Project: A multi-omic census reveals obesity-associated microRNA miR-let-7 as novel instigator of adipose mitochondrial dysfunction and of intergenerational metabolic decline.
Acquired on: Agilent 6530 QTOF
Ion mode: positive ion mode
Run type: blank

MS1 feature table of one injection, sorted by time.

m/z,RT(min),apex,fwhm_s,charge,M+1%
550.334,4.36,8.2e2,3,-,-
361.143,4.37,1.8e3,2,-,-
416.232,4.37,1.3e3,2,-,-
145.033,4.37,1.2e3,3,-,-
223.095,4.37,9.5e2,5,-,-
77.040,4.37,8.9e2,5,-,-
173.077,4.37,8.9e2,8,-,-
382.218,4.37,7.5e2,2,-,-
105.034,4.38,2.4e3,3,-,-
303.104,4.38,1.2e3,2,-,-
221.983,4.38,9.2e2,2,-,-
380.159,4.38,3.3e3,2,-,-
715.350,4.38,2.4e3,2,-,-
362.236,4.38,1.4e3,2,-,-
738.333,4.38,1.1e3,2,-,-
385.146,4.38,9.9e2,2,-,-
377.158,4.39,2.2e3,2,2,32
390.187,4.39,1.2e3,2,-,-
396.129,4.39,1.0e3,2,-,-
143.996,4.39,9.6e2,6,-,-
183.096,4.39,9.5e2,12,-,-
340.258,4.39,9.5e2,3,-,-
159.007,4.39,1.4e3,5,-,-
334.221,4.39,1.2e3,2,-,-
473.195,4.40,3.1e3,2,-,-
429.232,4.40,2.6e3,2,-,-
291.075,4.40,1.9e3,2,-,-
636.342,4.41,3.2e3,2,1,37
467.189,4.41,2.4e3,2,-,-
641.295,4.41,1.8e3,2,-,-
261.982,4.41,1.6e3,2,-,-
115.078,4.41,9.8e2,5,-,-
263.173,4.41,9.8e2,2,-,-
155.105,4.41,8.8e2,3,-,-
309.130,4.41,8.7e2,5,-,-
213.112,4.41,1.1e3,4,-,-
159.968,4.41,1.0e3,5,-,-
319.172,4.42,3.5e3,2,1,23
183.100,4.42,7.6e2,5,-,-
149.986,4.42,1.1e3,12,-,-
181.988,4.42,7.4e2,13,-,-
142.960,4.42,7.3e2,5,-,-
459.279,4.43,2.3e3,2,-,-
776.403,4.43,2.1e3,2,1,32
497.230,4.43,1.2e3,2,-,-
231.095,4.43,9.3e2,3,-,-
781.361,4.43,8.7e2,1,-,-
410.167,4.43,8.1e2,2,-,-
123.054,4.43,7.9e2,3,-,-
309.134,4.43,7.9e2,4,-,-
399.170,4.43,2.1e3,2,2,34
333.152,4.43,1.9e3,3,-,-
268.119,4.43,1.9e3,2,-,-
430.231,4.43,1.1e3,2,-,-
132.003,4.43,1.0e3,7,-,-
759.376,4.43,9.7e2,2,-,-
180.992,4.43,8.6e2,2,-,-
158.101,4.43,7.5e2,3,-,-
210.169,4.44,2.3e3,4,-,-
391.281,4.44,1.4e3,5,-,-
435.185,4.44,8.6e2,2,-,-
200.994,4.44,8.4e2,23,-,-
194.140,4.44,2.1e3,2,-,-
430.227,4.44,1.7e3,3,-,-
117.091,4.44,1.3e3,5,-,-
419.314,4.44,1.3e3,30,1,31
195.992,4.45,1.3e3,4,-,-
197.998,4.45,8.0e2,7,-,-
224.125,4.45,2.3e3,3,-,-
680.369,4.45,1.4e3,2,-,-
209.079,4.45,1.2e3,2,-,-
217.108,4.45,1.1e3,3,-,-
169.085,4.45,9.3e2,2,-,-
400.216,4.45,8.3e2,2,-,-
224.129,4.46,1.7e3,3,-,-
199.094,4.46,1.3e3,10,-,-
195.122,4.46,1.0e3,3,-,-
184.987,4.47,1.0e3,9,-,-
511.216,4.47,9.8e2,1,-,-
473.258,4.47,8.7e2,3,-,-
517.216,4.47,7.5e2,2,-,-
424.186,4.47,1.8e3,2,-,-
167.015,4.47,1.7e3,2,-,-
171.098,4.47,1.7e3,5,-,-
421.181,4.47,1.6e3,2,-,-
159.968,4.47,1.1e3,7,-,-
820.426,4.47,7.5e2,2,-,-
130.045,4.47,7.3e2,2,-,-
402.211,4.48,2.6e3,2,2,45
152.026,4.48,7.3e2,3,-,-
503.304,4.48,1.2e3,2,-,-
359.135,4.48,8.6e2,1,-,-
207.986,4.49,9.9e2,6,-,-
143.993,4.49,7.6e2,2,-,-
90.976,4.49,7.5e2,4,-,-
100.156,4.49,1.6e3,20,-,-
183.990,4.49,9.3e2,7,-,-
247.944,4.49,8.3e2,4,-,-
100.184,4.49,8.2e2,6,-,-
223.992,4.50,1.9e3,8,-,-
347.134,4.50,8.2e2,2,-,-
342.177,4.50,1.0e3,3,-,-
504.263,4.50,9.8e2,2,-,-
142.964,4.50,7.9e2,4,-,-
256.158,4.51,2.2e3,1,-,-
89.008,4.51,1.2e3,6,-,-
474.252,4.51,1.1e3,1,-,-
217.105,4.51,1.1e3,2,-,-
180.990,4.51,9.1e2,5,-,-
235.144,4.51,7.6e2,2,-,-
209.113,4.52,1.5e3,4,-,-
443.195,4.52,7.8e2,2,-,-
232.095,4.52,2.9e3,2,-,-
59.061,4.52,1.1e3,14,-,-
173.077,4.52,1.1e3,7,-,-
169.120,4.52,9.4e2,4,-,-
539.265,4.53,3.0e3,2,1,32
161.047,4.53,8.0e2,2,-,-
372.222,4.53,2.3e3,3,-,-
154.967,4.53,1.4e3,18,-,-
145.032,4.53,1.3e3,4,-,-
212.116,4.53,1.0e3,3,-,-
569.313,4.54,3.0e3,2,1,36
547.336,4.54,9.9e2,1,-,-
457.224,4.54,2.7e3,2,2,49
263.077,4.54,2.5e3,34,-,-
159.006,4.54,1.5e3,4,-,-
475.326,4.54,1.2e3,2,-,-
195.124,4.54,8.2e2,3,-,-
216.135,4.55,1.5e3,4,-,-
229.043,4.55,1.4e3,4,-,-
453.341,4.55,8.8e2,2,-,-
208.097,4.55,8.6e2,3,-,-
188.128,4.55,3.1e3,2,-,-
242.078,4.55,1.1e3,2,-,-
170.117,4.56,3.4e3,3,-,-
231.123,4.57,1.6e3,2,-,-
184.984,4.57,9.7e2,5,-,-
171.525,4.57,3.2e3,2,-,-
402.269,4.57,1.6e3,2,-,-
383.013,4.57,1.3e3,3,-,-
831.151,4.58,3.0e3,2,-,-
333.032,4.58,2.9e3,3,-,-
159.000,4.58,2.8e3,3,-,-
476.756,4.58,2.5e3,2,2,61
342.041,4.58,1.8e3,2,-,-
583.293,4.58,1.6e3,2,-,-
42.034,4.58,1.3e3,4,-,-
895.025,4.58,1.1e3,1,-,-
163.537,4.58,9.3e2,3,-,-
376.130,4.58,9.2e2,1,-,-
105.044,4.58,9.2e2,2,-,-
152.904,4.58,8.8e2,2,-,-
315.991,4.58,7.4e2,2,-,-
569.095,4.58,3.0e3,2,-,-
305.037,4.58,2.9e3,3,-,-
841.106,4.58,2.8e3,2,1,39
613.339,4.58,2.5e3,2,1,35
549.096,4.58,2.3e3,2,-,-
863.083,4.58,1.5e3,2,1,54
825.134,4.58,1.2e3,1,-,-
479.236,4.58,1.2e3,2,-,-
578.045,4.58,8.7e2,2,-,-
585.062,4.58,8.5e2,2,-,-
384.979,4.58,8.4e2,3,-,-
601.030,4.58,7.4e2,2,-,-
183.100,4.59,1.5e3,6,-,-
134.079,4.59,8.6e2,3,-,-
924.014,4.59,2.2e3,19,-,-
386.198,4.59,8.4e2,2,-,-
124.087,4.60,8.1e2,14,-,-
200.128,4.60,7.5e2,2,-,-
247.104,4.60,1.6e3,2,-,-
225.124,4.60,1.5e3,2,-,-
156.045,4.60,1.4e3,3,-,-
136.051,4.61,2.3e3,3,-,-
269.171,4.61,2.2e3,3,-,-
194.136,4.61,2.0e3,12,-,-
416.249,4.61,1.1e3,3,-,-
140.965,4.61,8.7e2,4,-,-
123.116,4.61,1.8e3,3,-,-
156.043,4.61,1.5e3,8,-,-
498.771,4.61,8.9e2,3,2,63
177.116,4.61,7.8e2,3,-,-
341.158,4.61,7.6e2,1,-,-
351.125,4.62,1.1e3,3,-,-
199.095,4.62,1.1e3,3,-,-
173.079,4.62,9.5e2,5,-,-
627.318,4.62,8.2e2,2,-,-
152.024,4.62,7.9e2,9,-,-
622.362,4.63,2.5e3,2,1,37
453.343,4.63,2.5e3,2,-,-
475.325,4.63,1.9e3,1,-,-
337.698,4.63,1.1e3,2,-,-
657.365,4.63,9.9e2,2,-,-
290.159,4.63,9.4e2,2,-,-
295.118,4.63,2.5e3,2,-,-
280.151,4.63,1.4e3,2,-,-
169.123,4.63,8.8e2,1,-,-
110.012,4.64,1.5e3,9,-,-
391.281,4.64,1.2e3,18,-,-
283.152,4.64,7.7e2,1,-,-
102.127,4.64,1.7e3,39,-,-
361.173,4.64,1.1e3,4,-,-
149.985,4.64,1.1e3,9,-,-
326.160,4.65,2.1e3,2,-,-
181.987,4.65,9.3e2,6,-,-
132.003,4.65,7.6e2,12,-,-
195.128,4.65,1.1e3,6,-,-
300.190,4.65,8.6e2,2,-,-
144.036,4.66,1.1e3,9,-,-
252.156,4.66,9.1e2,1,-,-
199.031,4.66,9.1e2,5,-,-
183.987,4.66,7.6e2,1,-,-
696.436,4.66,2.6e3,2,-,-
359.713,4.66,1.7e3,2,-,-
348.720,4.66,1.4e3,2,-,-
184.985,4.66,1.0e3,5,-,-
284.150,4.67,1.8e3,2,-,-
190.033,4.67,1.4e3,9,-,-
667.388,4.67,8.1e2,2,-,-
255.119,4.67,7.6e2,3,-,-
198.127,4.68,2.2e3,2,-,-
179.991,4.68,2.1e3,8,-,-
195.994,4.68,1.5e3,16,-,-
441.294,4.68,7.4e2,7,-,-
279.159,4.68,1.1e3,3,-,-
245.015,4.69,2.8e3,7,1,21
352.168,4.69,2.2e3,2,-,-
159.009,4.69,1.4e3,4,-,-
308.150,4.69,1.0e3,2,-,-
159.969,4.69,9.8e2,6,-,-
100.184,4.69,8.2e2,10,-,-
223.990,4.69,1.7e3,11,-,-
395.149,4.69,1.4e3,1,-,-
194.132,4.69,1.4e3,4,-,-
151.033,4.69,1.2e3,6,-,-
322.167,4.70,1.8e3,2,-,-
230.044,4.70,1.6e3,5,-,-
320.186,4.70,1.0e3,3,-,-
142.963,4.70,1.0e3,6,-,-
130.044,4.70,9.1e2,3,-,-
344.148,4.70,8.2e2,2,-,-
370.736,4.70,7.8e2,2,-,-
145.134,4.70,7.5e2,9,-,-
379.247,4.70,3.2e3,2,2,41
207.059,4.70,2.5e3,9,-,-
90.508,4.70,2.4e3,31,-,-
382.224,4.70,1.5e3,2,-,-
330.205,4.70,1.1e3,1,-,-
740.463,4.70,1.1e3,2,-,-
199.093,4.71,1.0e3,4,-,-
195.123,4.71,9.9e2,7,-,-
710.418,4.71,8.3e2,3,-,-
140.962,4.71,8.0e2,6,-,-
109.100,4.71,2.3e3,5,-,-
274.180,4.72,1.8e3,2,-,-
109.943,4.72,8.8e2,4,-,-
270.043,4.72,2.6e3,2,-,-
157.086,4.72,9.4e2,3,-,-
944.993,4.72,8.5e2,18,-,-
142.959,4.72,7.8e2,4,-,-
136.052,4.73,2.4e3,5,-,-
217.105,4.73,1.0e3,2,-,-
207.986,4.73,9.0e2,2,-,-
183.989,4.73,8.1e2,3,-,-
255.120,4.74,2.2e3,2,-,-
401.261,4.74,1.9e3,2,-,-
145.130,4.74,8.7e2,5,-,-
182.191,4.74,3.0e3,2,-,-
439.173,4.74,2.9e3,2,-,-
460.169,4.74,2.6e3,1,-,-
350.195,4.74,7.5e2,2,-,-
373.105,4.75,3.1e3,1,-,-
438.193,4.75,1.2e3,2,-,-
412.174,4.75,1.2e3,2,-,-
679.123,4.75,1.1e3,4,-,-
624.212,4.75,9.1e2,1,-,-
125.000,4.76,2.9e3,3,-,-
972.189,4.76,2.8e3,2,-,-
979.194,4.76,2.8e3,2,1,53
666.103,4.76,2.5e3,2,-,-
1017.151,4.76,2.3e3,2,1,50
147.078,4.76,2.0e3,3,-,-
165.036,4.76,2.0e3,3,2,36
708.103,4.76,1.9e3,3,-,-
1001.176,4.76,1.4e3,2,-,-
119.087,4.76,1.2e3,4,-,-
103.056,4.76,1.1e3,3,-,-
93.070,4.76,1.1e3,2,-,-
180.513,4.76,9.6e2,3,-,-
569.151,4.76,7.6e2,3,-,-
369.014,4.76,7.4e2,2,-,-
963.223,4.76,2.7e3,2,1,41
362.015,4.76,2.6e3,4,-,-
1011.136,4.76,2.5e3,2,1,52
420.153,4.76,2.4e3,3,-,-
319.077,4.76,2.3e3,2,-,-
665.104,4.76,1.8e3,2,-,-
971.191,4.76,1.7e3,2,-,-
326.071,4.76,1.7e3,2,2,27
105.046,4.76,1.4e3,2,-,-
662.099,4.76,1.3e3,2,-,-
169.029,4.76,1.3e3,3,-,-
359.019,4.76,1.3e3,3,-,-
249.110,4.76,1.2e3,2,-,-
360.017,4.76,1.1e3,3,-,-
977.181,4.76,1.1e3,2,-,-
352.150,4.76,1.1e3,2,-,-
472.121,4.76,1.1e3,3,-,-
695.128,4.76,9.7e2,2,-,-
365.006,4.76,7.7e2,2,-,-
1025.114,4.76,7.3e2,3,-,-
377.058,4.77,3.2e3,3,-,-
147.081,4.77,2.4e3,2,-,-
402.016,4.77,1.9e3,3,-,-
310.108,4.77,1.6e3,3,-,-
180.009,4.77,1.4e3,2,-,-
201.523,4.77,9.1e2,3,-,-
429.011,4.77,8.2e2,6,-,-
276.087,4.77,7.3e2,2,-,-
280.120,4.77,2.3e3,2,-,-
363.015,4.77,1.8e3,3,-,-
745.196,4.77,1.8e3,2,1,29
182.010,4.77,1.5e3,3,-,-
367.029,4.77,1.1e3,4,-,-
350.065,4.77,8.3e2,3,-,-
193.537,4.77,7.3e2,3,-,-
423.278,4.78,1.0e3,2,-,-
602.232,4.78,9.7e2,3,-,-
263.077,4.79,2.2e3,6,-,-
262.112,4.79,1.4e3,2,-,-
427.042,4.79,1.4e3,6,-,-
328.179,4.79,8.3e2,2,-,-
169.122,4.80,1.4e3,4,-,-
445.286,4.80,1.2e3,2,-,-
455.165,4.80,1.1e3,2,-,-
477.149,4.80,1.1e3,4,-,-
151.110,4.80,1.9e3,4,-,-
151.034,4.80,9.9e2,3,-,-
172.133,4.81,1.3e3,3,-,-
156.041,4.81,1.3e3,4,-,-
255.120,4.81,1.2e3,4,-,-
207.982,4.81,7.3e2,5,-,-
281.173,4.81,2.6e3,2,-,-
194.122,4.81,1.8e3,3,-,-
544.250,4.81,1.5e3,3,1,36
139.073,4.81,1.1e3,3,-,-
84.960,4.81,1.1e3,6,-,-
145.132,4.81,8.8e2,1,-,-
461.154,4.82,3.5e3,2,-,-
499.113,4.82,3.3e3,1,-,-
571.188,4.82,3.1e3,2,1,34
619.109,4.82,1.6e3,2,1,26
229.042,4.82,1.2e3,4,-,-
88.509,4.82,9.3e2,3,-,-
217.104,4.82,9.2e2,2,-,-
91.505,4.82,9.1e2,6,-,-
549.205,4.82,2.1e3,2,-,-
97.969,4.82,2.0e3,6,-,-
414.266,4.82,9.6e2,2,-,-
140.962,4.82,9.2e2,5,-,-
109.075,4.82,8.0e2,4,-,-
526.180,4.82,7.5e2,2,-,-
504.196,4.83,2.1e3,2,-,-
136.053,4.83,1.8e3,2,-,-
68.996,4.83,1.3e3,4,-,-
467.301,4.83,1.2e3,2,-,-
156.044,4.83,1.1e3,4,-,-
144.036,4.83,1.0e3,12,-,-
184.985,4.83,1.0e3,4,-,-
213.115,4.83,8.3e2,3,-,-
179.994,4.84,1.5e3,3,-,-
151.038,4.84,1.2e3,3,-,-
341.154,4.84,8.6e2,3,-,-
152.022,4.84,8.1e2,4,-,-
61.008,4.84,3.5e3,6,-,-
280.119,4.84,2.6e3,1,-,-
262.108,4.84,2.4e3,2,-,-
286.134,4.84,9.2e2,1,-,-
227.124,4.84,9.0e2,3,-,-
274.182,4.85,2.7e3,2,-,-
154.969,4.85,1.2e3,6,-,-
149.987,4.85,1.0e3,6,-,-
588.274,4.85,2.3e3,2,-,-
489.309,4.85,8.0e2,2,-,-
663.137,4.86,2.2e3,1,-,-
273.167,4.86,2.2e3,3,-,-
593.233,4.86,2.0e3,2,-,-
615.215,4.86,1.6e3,2,-,-
178.122,4.86,1.4e3,7,-,-
68.994,4.86,1.3e3,7,-,-
181.006,4.86,1.2e3,2,-,-
195.122,4.86,1.0e3,6,-,-
159.968,4.86,1.0e3,3,-,-
134.083,4.86,8.0e2,2,-,-
321.107,4.86,2.1e3,2,-,-
499.107,4.86,1.4e3,2,-,-
224.127,4.86,1.3e3,6,-,-
521.169,4.87,1.9e3,2,-,-
